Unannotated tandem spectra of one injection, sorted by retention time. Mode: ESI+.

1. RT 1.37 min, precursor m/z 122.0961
77.038 684
79.054 910
80.050 73
81.068 58
95.050 71
96.994 65
99.003 86
99.948 63
103.054 982
104.057 242
105.044 194
105.068 999
106.073 154
120.082 89

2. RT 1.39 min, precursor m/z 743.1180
105.068 97
122.096 172
123.105 62
140.104 40
201.125 49
279.071 52
284.112 41
353.131 40
375.161 45
388.655 40
395.957 40
415.965 63
452.094 43
477.991 73
540.011 77
554.734 40
622.030 999
623.030 198

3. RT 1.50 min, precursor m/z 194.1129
84.960 109
94.027 63
99.062 63
107.049 268
107.930 54
107.959 81
108.054 62
117.073 54
118.918 54
122.020 52
134.059 52
135.044 999
136.929 235
149.109 81
150.912 70
152.146 65
162.900 84
185.070 52

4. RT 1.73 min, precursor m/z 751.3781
198.129 137
226.120 303
231.104 117
244.164 189
301.184 181
326.188 119
380.093 124
401.137 109
402.030 104
470.282 184
525.185 154
526.310 239
597.140 124
602.019 164
619.576 104
709.940 107
724.589 117
751.379 999

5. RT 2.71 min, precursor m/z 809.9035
183.147 363
205.097 378
211.144 234
229.120 149
272.175 130
397.208 119
415.232 526
416.234 138
426.245 107
466.233 129
600.316 105
606.315 108
640.289 116
669.332 104
707.834 110
807.959 144
808.388 120
809.902 999

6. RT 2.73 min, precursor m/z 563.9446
86.097 148
110.069 126
120.080 159
129.105 177
131.093 113
158.119 110
183.150 448
188.071 999
205.097 312
230.114 120
247.102 141
295.130 110
393.678 135
460.195 126
485.762 115
497.309 113
554.758 130
562.281 157

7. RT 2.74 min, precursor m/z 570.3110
86.093 141
102.056 174
120.081 999
129.102 187
141.100 274
201.126 202
211.143 187
213.124 297
217.134 204
219.150 669
227.096 215
245.129 237
247.152 294
248.145 153
312.163 150
326.174 452
472.235 151
488.155 135

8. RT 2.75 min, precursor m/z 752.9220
136.075 287
173.125 207
215.138 999
226.114 201
318.180 223
357.180 215
409.251 303
425.255 258
438.163 196
453.254 266
537.313 255
621.335 196
635.348 212
638.349 360
653.364 443
713.921 239
750.346 252
751.396 231

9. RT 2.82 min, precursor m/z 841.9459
183.151 192
219.150 89
337.187 112
365.183 208
394.208 85
415.237 76
422.203 999
423.204 95
447.125 61
507.283 114
535.285 242
536.295 75
537.296 152
546.281 69
574.805 155
575.318 82
575.808 66
687.828 63

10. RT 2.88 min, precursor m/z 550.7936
120.081 135
133.061 327
136.077 293
147.078 125
155.082 445
183.146 138
217.137 120
230.112 999
246.137 110
261.123 102
263.139 184
268.159 135
285.120 93
327.983 104
337.223 184
362.179 99
365.215 224
484.287 90

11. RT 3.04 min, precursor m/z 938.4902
86.095 305
101.072 173
115.089 224
213.088 153
219.147 147
230.113 999
241.067 147
492.186 177
570.952 138
622.028 200
746.051 145
755.378 136
770.425 158
807.139 134
839.426 194
860.844 143
884.440 153
938.486 262

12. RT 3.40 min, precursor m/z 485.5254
132.035 111
156.076 118
174.031 184
247.931 114
255.112 166
288.051 116
311.080 677
349.039 152
367.048 393
369.047 188
373.976 132
385.054 999
386.048 247
387.034 107
390.929 132
401.033 114
412.946 129
447.014 132

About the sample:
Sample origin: Peptoniphilus sp. oral taxon 386
Mass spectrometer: maXis
Medium: fecal culture medium with bile salts
Strain: Peptoniphilus sp. F0131
Time: 72 h anaerobic incubation
Method: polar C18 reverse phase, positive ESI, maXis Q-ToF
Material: bacterial culture
Extract: methanol
Data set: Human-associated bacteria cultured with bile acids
